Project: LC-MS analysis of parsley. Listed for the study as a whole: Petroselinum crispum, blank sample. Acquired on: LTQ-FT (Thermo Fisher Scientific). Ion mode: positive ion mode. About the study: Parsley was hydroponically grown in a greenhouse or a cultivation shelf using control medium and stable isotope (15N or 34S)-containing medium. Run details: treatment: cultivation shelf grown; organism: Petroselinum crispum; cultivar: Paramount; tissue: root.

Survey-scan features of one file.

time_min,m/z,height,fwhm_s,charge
62.19,113.2529,2.6e5,10,-
62.19,560.3211,2.5e5,16,-
62.19,673.2208,2.4e5,16,-
62.19,747.0873,2.4e5,16,-
62.19,748.6429,2.2e5,16,-
62.19,675.7512,2.0e5,16,-
62.19,612.6465,2.0e5,16,-
62.19,520.7160,1.8e5,16,-
62.19,502.6031,1.7e5,16,-
62.19,847.0695,1.7e5,14,-
62.19,677.0236,1.7e5,16,-
62.19,516.9727,1.7e5,12,2
62.19,518.4636,1.6e5,16,2
62.19,481.1342,1.6e5,16,-
62.19,520.3392,1.4e5,16,-
62.19,394.8970,1.3e5,11,-
62.22,614.2919,3.0e5,12,-
62.22,552.8607,2.7e5,10,-
62.22,691.0748,2.6e5,7,-
62.22,566.3975,1.7e5,14,1
62.22,566.2028,1.6e5,14,1
62.22,394.9052,1.5e5,14,-
62.22,274.1035,1.4e5,17,-
62.25,552.8740,3.7e5,17,-
62.25,502.6132,2.3e5,16,-
62.25,552.8666,2.3e5,20,-
62.25,566.1051,1.9e5,14,1
62.25,394.9121,1.4e5,14,-
62.30,614.3125,1.6e5,8,-
62.30,552.8817,1.5e5,10,-
62.35,782.3125,4.4e5,15,1
62.42,262.2164,1.6e5,14,-
62.68,262.2164,4.4e5,20,1
63.01,598.2787,1.7e5,14,1
63.15,782.3086,6.2e5,14,1
63.22,509.2308,8.1e5,14,1
63.25,578.2528,1.5e5,18,1
63.42,741.2824,1.5e5,18,1
63.53,725.2880,1.8e5,15,1
63.70,566.2521,6.9e5,18,1
64.22,624.2941,2.8e5,17,1
64.39,782.3091,3.6e5,16,1
64.62,380.1882,3.8e6,16,1
64.68,316.2844,3.4e5,12,1
64.68,1336.6881,2.2e5,12,1
64.75,501.1445,6.4e5,16,1
64.75,957.5056,1.7e5,16,1
64.79,974.5324,2.2e5,19,1
65.13,568.2679,4.2e5,14,1
65.20,596.2628,3.1e5,19,1
65.47,564.2367,2.8e5,16,1
65.51,566.2524,2.4e5,22,1
66.17,750.3361,9.5e5,15,1
66.49,566.2524,1.5e5,44,1
66.53,385.3209,3.2e5,13,1
66.88,564.3790,1.6e5,12,1
67.46,634.3137,5.6e6,14,1
67.46,632.3002,1.5e5,18,1
67.77,564.2368,3.5e5,18,1
67.77,621.2947,2.1e5,16,1
67.96,577.2385,3.8e5,14,1
68.32,627.2213,6.7e5,17,1
68.88,550.2573,4.7e5,14,1
69.08,579.2544,2.3e5,16,1
69.29,622.2782,6.3e5,14,1
69.45,552.2729,7.6e5,16,1
69.52,712.3104,2.8e5,18,1
69.89,634.3139,7.3e6,14,1
69.89,632.3007,2.2e5,17,1
70.11,691.1079,1.4e5,24,-
70.14,553.2572,5.8e5,13,-
70.17,475.2263,2.9e5,9,1
70.17,110.0538,1.7e5,9,-
70.20,550.2441,3.3e6,18,1
70.20,550.2711,1.2e6,16,1
70.20,614.3027,3.6e5,9,-
70.20,552.8745,3.0e5,7,-
70.20,691.0964,2.9e5,20,-
70.20,1099.4495,2.8e5,15,1
70.20,964.8248,2.4e5,20,-
70.20,962.2457,2.3e5,18,-
70.20,614.7395,2.2e5,18,-
70.20,750.2042,2.2e5,18,-
70.20,519.2118,2.1e5,18,1
70.20,502.6145,2.0e5,11,-
70.20,516.9747,2.0e5,18,-
70.20,1120.6136,2.0e5,16,-
70.20,612.6469,1.9e5,18,-
70.20,1124.1131,1.8e5,15,-
70.20,959.6803,1.8e5,18,-
70.20,403.2048,1.8e5,7,-
70.20,789.8114,1.8e5,11,-
70.20,1122.3609,1.6e5,15,-
70.20,747.0901,1.5e5,20,-
70.20,748.6438,1.5e5,18,-
70.20,1127.6347,1.5e5,15,-
70.20,318.1888,1.4e5,13,1
70.23,550.2566,1.1e8,16,1
70.23,1099.5120,3.4e6,15,1
70.23,421.2160,3.9e5,15,1
70.23,691.0867,2.4e5,9,-
70.23,561.1966,1.8e5,18,-
70.23,560.3231,1.8e5,18,-
70.23,1374.1380,1.7e5,13,2
70.23,675.7497,1.5e5,16,-
70.23,275.1465,1.5e5,16,-
70.26,1100.0144,3.7e5,11,1
70.26,517.7183,2.6e5,18,-
70.26,843.0971,2.5e5,18,-
70.26,562.9519,2.4e5,18,-
70.26,967.4177,2.4e5,18,-
70.26,677.0206,1.8e5,16,-
70.26,673.2219,1.7e5,16,-
70.26,481.1348,1.7e5,18,-
70.26,518.8376,1.5e5,16,-
70.26,518.4640,1.5e5,16,-
70.26,562.0730,1.4e5,20,-
70.30,614.3133,2.4e5,22,-
70.30,552.8832,2.2e5,18,-
70.30,552.8912,1.7e5,13,-
70.30,502.6220,1.4e5,24,-
70.33,1111.4767,1.8e5,15,1
70.33,391.2594,1.7e5,15,-
70.35,614.3310,1.5e5,9,-
70.45,562.2224,2.7e5,18,-
70.59,648.3310,4.7e5,15,1
71.16,625.2063,1.5e5,20,1
71.23,247.0599,1.7e5,12,1
71.27,389.2426,3.2e6,17,1
71.52,596.2629,1.6e5,27,1
71.55,493.2360,4.8e5,16,1
71.58,217.0494,2.8e5,23,1
72.15,390.2271,1.8e5,18,1
72.49,387.1797,4.8e5,21,1
72.49,790.3782,4.0e5,19,1
72.49,404.2064,2.6e5,23,1
72.49,811.3084,2.3e5,23,1
72.49,425.1358,1.6e5,29,1
73.20,253.0855,7.4e6,28,1
73.20,691.1209,1.5e5,18,-
73.23,614.3313,1.7e5,12,-
73.23,552.9031,1.5e5,12,-
73.23,964.8260,1.4e5,28,-
73.23,562.9525,1.4e5,30,-
73.23,843.0972,1.4e5,28,-
73.23,517.7176,1.4e5,30,-
73.27,505.1639,4.1e5,24,1
73.27,614.3204,1.8e5,10,-
73.27,552.8924,1.6e5,16,-
73.27,691.1072,1.6e5,10,-
73.33,655.3001,1.5e5,13,1
73.42,403.2223,2.9e5,20,1
74.20,364.1935,1.2e6,20,1
74.20,770.4402,2.7e5,14,1
74.24,407.2535,5.7e5,20,1
74.68,939.3220,2.1e5,14,1
74.85,359.2323,1.2e6,20,1
74.88,739.4396,2.0e5,20,1
74.88,717.4584,1.7e5,16,1
75.16,317.1017,3.9e5,22,1
75.23,449.2166,3.2e5,22,1
75.26,698.3462,5.0e5,22,1
75.37,287.0910,1.3e6,22,1
75.56,746.2802,2.2e5,22,1
75.60,535.1958,3.6e5,16,1
75.60,517.1853,2.0e5,18,1
75.84,939.3221,1.6e5,17,1
76.05,679.3887,7.8e5,16,1
76.05,696.4159,3.0e5,18,1
76.05,661.3789,2.0e5,16,1
76.32,452.2277,2.1e5,23,1
76.35,417.1901,1.5e6,21,1
76.35,435.2008,7.1e5,21,1
76.35,886.4215,2.7e5,17,1
76.35,833.3743,2.2e5,14,1
76.35,399.1801,1.5e5,21,1
76.42,939.3231,1.6e5,19,1
76.49,715.2743,3.6e5,17,1
76.49,700.3625,1.7e5,17,1
77.05,967.3363,1.5e5,19,1
77.05,962.3804,1.5e5,17,1
78.19,419.2538,3.9e5,25,1
78.30,627.2215,1.5e6,18,1
78.33,337.2736,2.0e5,8,1
78.33,1104.5096,1.9e5,16,1
78.36,478.2917,3.8e6,20,1
78.36,955.5800,2.0e5,16,1
78.39,359.2327,3.9e5,22,1
78.66,937.3067,1.3e5,17,1
79.00,403.2222,6.5e5,16,1
79.64,1056.4668,4.4e5,17,1
79.70,478.2918,1.6e6,19,1
81.57,520.3284,3.8e5,26,1
81.60,520.3384,8.7e6,24,1
81.60,1039.6736,7.7e5,19,1
82.42,939.3219,2.2e5,20,1
82.71,271.0963,3.2e5,24,1
82.92,373.2480,1.5e6,20,1
83.12,824.4147,8.1e5,16,1
83.15,520.3281,2.1e5,27,1
